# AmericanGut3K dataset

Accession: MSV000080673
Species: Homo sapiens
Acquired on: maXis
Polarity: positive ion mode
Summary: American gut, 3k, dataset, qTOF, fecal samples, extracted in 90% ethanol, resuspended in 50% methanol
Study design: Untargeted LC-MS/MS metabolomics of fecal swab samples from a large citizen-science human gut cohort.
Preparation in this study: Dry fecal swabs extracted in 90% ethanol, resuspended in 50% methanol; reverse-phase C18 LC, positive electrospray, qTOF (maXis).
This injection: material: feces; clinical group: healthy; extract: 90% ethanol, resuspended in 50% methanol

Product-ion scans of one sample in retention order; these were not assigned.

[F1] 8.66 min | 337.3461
83.0875 166
85.0978 68
88.0791 126
95.0837 79
111.1156 74
114.0923 55
121.1028 68
123.1170 71
125.1314 68
127.1414 74
141.1607 65
143.1089 117
147.1048 96
152.1015 63
159.1154 57
163.1503 65
193.0964 90
226.0798 55
251.2795 98
254.2907 85
254.8916 68
282.2772 57
303.2933 136
308.8983 57
310.1332 98
321.3170 85
335.3065 79
337.3427 999

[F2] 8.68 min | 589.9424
87.0452 69
108.0919 89
115.1110 276
117.0916 360
133.0828 80
153.0945 58
165.0930 83
173.1519 139
175.1316 244
199.1793 56
213.7934 90
226.2244 67
227.1976 152
233.1759 137
257.1584 54
266.1776 54
310.2014 61
310.3103 76
339.3283 228
352.2570 63
368.2850 63
389.1634 61
394.1707 58
422.2395 76
562.3964 72
568.5025 61
588.3148 60
588.3884 999

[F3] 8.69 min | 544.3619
87.0461 107
101.0599 97
117.0940 214
129.0647 116
133.0873 113
149.1267 113
163.0294 104
186.1275 166
197.1082 94
199.1707 132
226.9162 94
227.2009 807
228.2056 138
252.0911 91
255.2290 104
267.1705 110
323.2235 116
347.1422 94
373.0091 119
377.7460 132
403.8794 110
455.2425 116
541.3460 415
541.5305 151
541.8484 339
542.3537 239
542.4211 207
544.3584 999

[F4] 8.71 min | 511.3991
83.0853 30
84.9592 35
101.0942 26
123.1194 67
135.0969 37
151.0966 37
162.1386 25
179.1789 29
211.0311 34
222.9042 26
226.2119 33
227.2003 57
236.1547 41
256.2666 54
257.2511 30
278.2838 27
284.2602 35
311.1707 28
341.0291 34
349.2448 26
353.7999 32
423.3241 29
449.1411 30
496.4231 35
508.5440 122
509.2903 32
509.5558 96
511.4007 999

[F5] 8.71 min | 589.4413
87.0465 78
95.0872 87
115.1121 418
117.0907 999
133.0929 99
145.1062 80
173.1499 191
175.1292 209
199.1690 381
227.2004 432
228.2109 124
233.1737 282
234.1834 90
255.2238 90
283.2622 117
302.1958 92
310.3108 198
311.2956 94
352.2469 99
463.2582 108
466.3454 83
547.8823 83
558.0126 129
586.0687 126
586.4006 78
586.4349 80
587.3989 147
587.5324 142

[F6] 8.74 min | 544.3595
99.0827 59
117.0968 61
157.1241 81
166.0713 61
166.1012 55
171.1355 117
175.1436 55
186.1243 59
188.1185 61
191.9391 59
244.1693 57
279.1962 55
281.1707 57
283.2633 59
289.2554 79
311.2905 61
313.1951 57
315.2968 57
319.2069 97
326.1882 79
380.7423 69
475.9072 57
541.3530 158
541.4100 61
541.5397 150
541.8970 71
542.3384 65
544.3631 999

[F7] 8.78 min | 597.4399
81.0302 14
87.0437 22
99.0803 7
115.1150 13
117.0525 6
117.0908 13
171.1344 6
192.8049 7
203.1261 13
220.8161 5
243.1808 6
310.3088 13
311.3048 7
353.2280 5
472.8741 7
594.6098 10
595.1125 5
595.3783 5
597.4340 999

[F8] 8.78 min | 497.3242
81.0736 112
98.9845 365
118.0872 122
152.0606 125
164.1192 82
177.1145 82
189.0506 105
195.0387 99
199.1665 82
203.1279 89
227.2032 391
228.2094 89
233.0737 89
239.1141 131
265.1605 115
306.1898 85
309.1844 158
383.2168 105
393.2152 102
435.3682 145
453.2049 145
457.3459 89
479.3487 82
494.1298 89
494.5694 220
495.3994 118
495.5360 95
497.3235 999

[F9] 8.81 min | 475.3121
88.0385 97
98.9846 668
152.0593 181
162.9054 78
177.1443 91
196.0811 122
201.1065 72
227.2003 328
233.0777 97
251.0742 87
257.0389 106
267.1678 137
277.0951 203
285.1822 78
287.1621 84
303.1137 159
344.2422 78
363.1753 75
365.1564 131
393.1151 72
409.1182 81
433.3038 134
436.2967 84
472.3339 194
473.3009 137
473.3421 265
473.4084 75
475.3150 999

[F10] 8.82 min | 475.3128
85.1002 61
98.9838 500
115.0731 59
116.9942 87
137.1425 101
152.0595 63
153.0721 63
161.0613 79
207.0555 59
227.2056 184
229.2065 59
233.0708 95
267.1757 176
287.1783 156
303.1096 125
307.1052 63
354.2155 69
391.1714 69
409.2722 131
433.2989 79
435.3543 176
436.3708 146
459.2842 81
472.3293 113
473.2689 91
473.3174 192
473.3439 174
475.3115 999

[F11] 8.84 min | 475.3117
98.9846 999
119.0907 73
121.1038 58
145.0508 60
147.1148 62
190.0488 69
213.1583 56
242.8609 62
243.1453 87
251.0545 67
265.1512 87
267.1689 181
267.1920 92
274.1093 62
277.0918 52
321.1176 79
332.2890 65
337.2014 77
400.2947 94
435.3321 85
435.3579 85
454.2159 56
472.3376 106
472.3853 52
473.2710 187
473.3381 214
473.4626 52
475.3142 882

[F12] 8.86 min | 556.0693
87.0449 284
98.0935 100
99.0401 78
99.0804 125
117.0933 223
124.0853 109
133.0857 86
139.0740 81
149.1473 75
153.0377 83
157.1279 78
175.1319 173
244.1631 95
262.1968 122
279.2343 78
283.2755 86
291.2033 83
365.3350 92
371.2246 89
374.2363 97
429.2978 92
535.0275 81
535.5252 117
545.0573 89
553.1736 83
553.3616 150
553.4078 999
554.4156 679

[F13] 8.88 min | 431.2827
98.9844 999
116.9946 80
227.2094 45
429.3145 80
431.2826 183

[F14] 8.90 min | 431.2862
98.9835 999
163.0273 55
415.2591 56
431.2834 370

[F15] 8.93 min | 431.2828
98.9843 999
116.9936 92
119.0867 49
199.1617 53
429.2859 135
431.2830 196

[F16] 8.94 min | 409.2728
83.0261 53
98.9860 103
121.1026 53
135.1195 66
139.0495 100
174.0698 185
184.0761 71
189.0466 140
191.0458 50
207.0556 47
227.1027 95
227.2116 166
228.2081 100
237.0617 79
251.0826 174
265.1539 66
359.3669 50
365.1322 58
407.3499 63
409.2699 999

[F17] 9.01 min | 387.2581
107.0842 96
147.0403 63
147.1124 83
161.0660 142
175.0403 69
193.1592 76
251.0727 69
255.2279 99
277.0931 192
281.0847 53
283.1522 83
284.2618 109
321.1195 106
328.2040 99
336.1909 122
339.3342 86
340.3436 69
341.1524 89
341.1960 172
365.1447 165
383.3208 96
385.2463 152
385.2951 301
385.3379 106
387.2625 999

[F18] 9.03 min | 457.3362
95.0839 73
127.0747 81
133.0807 106
134.0954 92
134.1120 111
146.0671 57
192.0704 81
199.1484 95
257.1376 73
272.2043 54
334.0999 62
411.2719 89
428.4110 51
437.3245 54
455.2266 51
455.3983 73
457.3386 999

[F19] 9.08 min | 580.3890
81.0305 228
98.9848 105
101.0591 164
117.0904 144
133.0892 111
141.1290 108
175.1340 191
186.1223 269
215.1451 175
233.1741 128
255.2294 286
279.1900 117
280.2663 108
282.2832 211
283.2664 119
285.8356 108
296.2576 125
298.1998 117
298.2943 142
310.3076 117
324.2881 269
452.3124 128
560.4611 119
564.5245 155
564.5764 111
577.4129 178
578.3963 119
580.3925 999

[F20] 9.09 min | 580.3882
89.0610 134
117.0898 161
138.1394 80
157.0999 79
188.9218 62
204.1536 95
214.1438 70
227.1969 190
236.1793 82
247.1606 62
247.8308 64
255.2332 366
265.7032 64
282.2997 82
283.2639 79
299.3104 104
310.3087 70
311.3190 62
365.2507 64
438.7943 90
551.6431 75
559.4865 70
563.4999 71
577.2547 66
577.3942 101
577.9005 99
578.4107 135
580.3898 999

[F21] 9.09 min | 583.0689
98.1003 74
100.0832 100
167.1043 100
179.1462 100
186.1250 161
215.1437 152
221.1372 130
227.1973 197
255.2268 121
282.2816 211
284.2962 114
298.2787 90
300.3089 95
324.2982 83
339.2504 81
371.2455 128
409.2674 100
497.3149 85
538.0235 112
539.3683 97
558.0258 112
563.3769 83
580.2538 138
580.3918 999
580.5609 119
580.8853 586
581.2764 112
581.3912 446

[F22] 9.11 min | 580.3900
81.0314 188
81.0712 71
117.0916 117
123.1207 78
175.1482 76
183.1831 82
199.1732 99
215.1439 294
227.2012 190
228.1985 91
244.1669 184
255.2340 91
266.8387 78
273.3278 87
282.2817 156
283.2578 91
296.2621 87
313.2779 138
339.2141 136
342.3251 87
359.7363 74
413.3137 108
564.5655 80
577.3738 290
577.5696 82
577.9158 108
578.4052 169
580.3896 999

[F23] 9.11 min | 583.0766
81.0311 226
85.0972 85
97.0696 66
157.0999 126
174.0865 83
175.1285 93
215.1478 100
223.1277 72
227.2023 93
228.8222 85
235.1753 62
244.1678 114
255.2294 126
273.1869 130
282.2747 122
302.2053 83
325.2977 73
416.1315 73
450.2014 70
525.3405 85
563.3843 77
564.5453 70
579.4117 102
580.3890 999
580.5403 224
580.8888 953
581.0527 79
581.3958 238

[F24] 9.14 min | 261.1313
87.0445 68
145.0985 52
206.0866 156
235.0291 55
235.0870 71
249.8912 68
259.2751 55
261.1294 999

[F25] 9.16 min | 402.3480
95.0858 42
109.0992 74
136.0518 181
137.0582 33
138.0657 180
149.0605 63
150.0639 41
151.0742 83
152.0793 53
164.0888 83
172.9809 35
182.1164 67
191.1048 69
195.1228 67
199.0827 37
212.9638 56
283.2525 44
300.1633 37
327.1988 33
359.1466 42
365.2263 67
371.9873 35
380.9986 63
385.3451 62
385.3912 39
400.2632 220
400.3008 148
402.3492 999

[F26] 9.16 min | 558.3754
87.0418 159
90.9699 169
91.0541 203
96.0948 174
124.0854 574
149.1359 270
151.1094 174
203.1245 251
233.2790 227
256.2322 246
262.2625 183
265.2707 256
271.2394 227
281.2491 198
299.2718 323
300.2547 232
302.1616 193
313.2721 758
314.2803 362
315.2196 159
317.1933 164
436.2455 174
537.4717 280
538.4861 333
555.3804 183
556.3676 270
556.4741 154
558.3820 999

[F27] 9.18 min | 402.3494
109.0945 13
121.0608 17
128.1483 16
131.0696 16
136.0549 25
137.0605 179
138.0380 15
138.0686 83
139.0010 23
150.0680 56
150.1042 18
151.0802 17
163.0760 16
177.0911 208
178.1001 17
191.1057 28
194.1231 17
199.0725 30
205.1220 17
205.2004 15
247.1725 15
255.2345 17
258.0397 13
300.1666 34
400.2380 34
400.3061 48
400.4151 15
402.3482 999

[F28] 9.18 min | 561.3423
124.0861 46
227.1957 44
281.2955 114
282.2795 999
299.3040 115
309.3271 101
310.3111 785
327.3363 109
515.3220 62
558.3701 52
558.8733 86
559.3789 313
559.5173 68

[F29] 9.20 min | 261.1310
104.0458 40
205.0779 59
206.0846 64
218.0825 59
226.1706 128
233.0712 67
234.0722 48
261.1318 999

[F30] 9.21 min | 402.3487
85.1003 29
102.0993 24
123.0433 51
133.0885 65
136.0529 171
137.0592 376
138.0687 104
139.0672 29
149.0932 29
150.0679 39
155.1426 27
159.0836 29
163.0773 57
177.0917 229
191.1037 43
192.1125 28
193.0953 25
195.1776 25
220.0442 24
243.0955 30
300.1608 29
346.2849 24
358.7286 41
396.7128 29
400.2469 38
400.2802 36
400.3794 37
402.3489 999

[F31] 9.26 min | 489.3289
139.0543 86
189.0419 81
207.0528 81
208.1091 54
217.0930 54
255.2295 62
261.0977 67
264.3170 97
287.1699 70
287.2423 89
301.1934 78
321.1207 95
327.1739 57
339.2194 57
342.0432 81
342.2110 73
354.2022 86
354.2603 57
375.2244 92
384.2256 67
389.2435 89
397.2595 73
423.7842 95
424.3155 78
431.2456 57
467.8889 73
487.3577 999
489.3233 416

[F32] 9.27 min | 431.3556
98.9836 999
116.9963 157
127.1489 47
133.0863 45
139.0725 56
151.0766 137
163.1131 73
165.0552 50
165.0918 219
167.0722 74
168.0707 55
177.0890 87
178.0944 44
179.0694 46
181.0832 69
189.0920 40
191.1142 57
204.1109 54
205.1187 43
207.1033 70
233.1617 44
245.1655 41
311.2955 47
415.2517 45
429.2837 88
429.3172 259
429.3744 435
431.3533 555

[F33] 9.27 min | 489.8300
87.0503 143
98.9830 140
119.0820 97
152.0641 89
175.0743 81
179.0952 67
191.1411 59
221.1161 78
227.1880 105
233.0658 83
255.2252 59
257.1190 100
275.1432 57
283.1682 67
310.1820 65
311.2859 97
321.1244 116
354.2148 62
367.3570 127
379.2614 73
401.2654 73
403.1232 59
459.5305 83
487.3172 293
487.3627 999
487.4253 75
488.2769 75
489.8317 140

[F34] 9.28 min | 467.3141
101.0617 54
123.1175 52
133.0483 52
133.0812 62
139.0523 66
139.0742 93
161.0635 52
165.0873 64
173.1589 73
174.0873 104
205.1011 79
207.0551 83
227.2050 199
229.0468 54
233.0688 58
255.2288 52
277.1050 58
285.1231 66
293.1673 56
310.1966 120
321.1489 64
322.1253 58
347.2195 56
376.2339 85
409.2436 60
431.3003 56
465.2305 79
467.3168 999

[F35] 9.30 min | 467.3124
93.0696 73
114.1412 92
154.0891 98
161.0665 84
173.0520 87
175.0963 57
177.1650 65
183.2080 84
184.1787 106
186.0434 57
207.0534 87
212.1985 60
233.0665 68
244.1168 65
251.0857 65
253.0182 76
255.2524 103
271.1134 62
283.1776 71
309.6810 95
323.2006 60
347.2118 54
380.2584 114
383.8699 54
409.1669 65
449.3860 60
465.2722 65
467.3160 999

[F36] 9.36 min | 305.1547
99.0397 82
168.0745 68
199.1694 51
286.2267 65
303.1366 60
305.1588 999

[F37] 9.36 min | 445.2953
81.0709 106
83.0829 85
94.0712 85
126.1335 61
155.1127 133
249.2584 79
255.2266 76
257.1628 91
265.1525 82
265.1938 91
289.2956 157
290.2248 55
302.2162 91
307.2971 139
308.3016 51
315.9969 64
333.2774 51
369.3547 55
399.2340 121
404.2848 73
427.3655 58
443.1741 103
443.2784 294
443.3268 999
445.3008 497

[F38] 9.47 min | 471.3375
85.1023 110
104.9927 100
115.0753 62
119.0835 60
132.1032 48
161.0616 35
163.0700 48
165.1388 44
168.0577 44
203.1049 64
206.1534 50
227.1905 54
261.1346 50
265.1643 56
284.0065 42
291.2177 79
293.1592 35
298.1815 50
307.1157 42
395.3210 52
424.4225 33
427.2555 52
429.3871 52
435.3369 33
451.3545 35
461.0368 66
469.3127 37
471.3361 999

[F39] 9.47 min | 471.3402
87.0430 62
177.1148 173
208.1492 55
235.1506 66
273.2427 91
409.1829 55
421.7000 94
426.3303 43
427.0681 57
468.2798 39
468.4173 55
471.3368 999

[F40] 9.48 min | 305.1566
149.0551 41
161.1287 73
303.1031 39
303.1459 194
305.1566 999

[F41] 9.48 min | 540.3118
97.1068 137
124.9400 103
127.0744 92
185.0808 92
243.1791 103
254.2452 103
256.2695 113
259.0498 92
261.1671 120
270.2828 106
281.0314 99
281.2947 246
282.2783 999
283.2643 284
283.2827 349
299.0745 86
299.3024 92
309.3287 99
325.2335 86
461.2584 92
471.3314 92
500.9892 92
517.3046 205
524.4969 205
537.3947 209
537.5322 510
538.3773 133
538.5316 318

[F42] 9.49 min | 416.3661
119.0843 23
135.0838 29
150.0664 65
151.0748 526
152.0802 85
177.0945 41
191.1063 188
192.1104 30
205.1205 46
414.2980 125
416.3645 999

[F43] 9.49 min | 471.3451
104.9930 999
142.1651 531
155.1382 749
177.1119 655
249.2600 905
277.1651 999
291.2746 655
301.0274 686
303.3007 718
353.1540 562
409.1931 562
412.3205 749
417.1579 936
420.9790 593
451.3583 655
464.9803 593
468.2810 936
468.3585 718
468.9764 562
469.1084 562
469.2511 625
469.3259 811

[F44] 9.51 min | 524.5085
89.0481 79
98.9820 85
135.1173 149
167.0591 94
176.0606 82
190.9025 158
226.0439 103
242.2502 73
264.2670 999
265.2711 419
269.1153 103
271.2804 67
282.2803 510
299.1611 103
309.3252 73
311.2906 85
480.3094 100
488.5018 67
505.4282 88
506.4864 665
507.4984 437
508.4179 67
508.5066 76
509.4277 108
522.2983 64
522.3453 76
522.5995 275
524.5057 123

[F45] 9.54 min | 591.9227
125.0979 254
127.0746 288
175.1368 313
186.1307 372
213.1862 245
217.1844 229
218.1982 237
227.1559 288
227.2053 406
255.0487 254
267.2708 254
277.1108 296
283.2706 279
309.2824 279
309.3305 279
310.3066 406
311.3128 372
313.2701 457
315.7018 254
322.3690 339
334.2384 525
348.2636 313
545.3660 245
566.7020 372
572.5225 237
589.4117 999
590.3577 245
590.4027 330

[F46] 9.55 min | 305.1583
157.0222 58
210.1263 58
210.9203 45
243.1196 72
269.0065 49
303.1039 77
303.1419 185
305.1569 999

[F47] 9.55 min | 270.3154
85.1011 232
100.0723 106
125.1348 93
125.9722 56
157.0613 60
191.1781 96
203.1289 83
222.9026 80
253.1262 76
270.3172 999

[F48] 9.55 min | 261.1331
90.9767 51
163.0702 37
170.0034 53
186.0900 37
190.0611 53
217.0711 85
218.0811 44
219.0721 58
234.0809 62
261.1307 999

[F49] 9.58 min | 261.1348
206.0796 41
217.0995 63
235.0936 32
236.9748 50
259.1115 43
261.1332 999

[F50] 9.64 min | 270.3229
97.0999 651
166.0287 743
173.0808 488
183.1433 418
223.1950 604
227.1537 999
230.2175 511
235.1984 488
252.1965 535
255.2565 836

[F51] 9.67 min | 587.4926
87.0453 75
88.0851 70
133.0893 57
166.0899 101
174.9854 64
176.1344 75
192.9838 59
215.0784 59
227.1992 999
228.1995 90
233.1857 84
248.9793 77
252.9494 64
255.2316 632
256.2370 125
287.2357 81
288.2410 73
304.2686 75
307.2547 70
309.7302 62
403.7643 81
503.0443 73
540.4413 88
558.0109 156
583.3666 73
584.4214 68
584.5172 62
585.8929 77
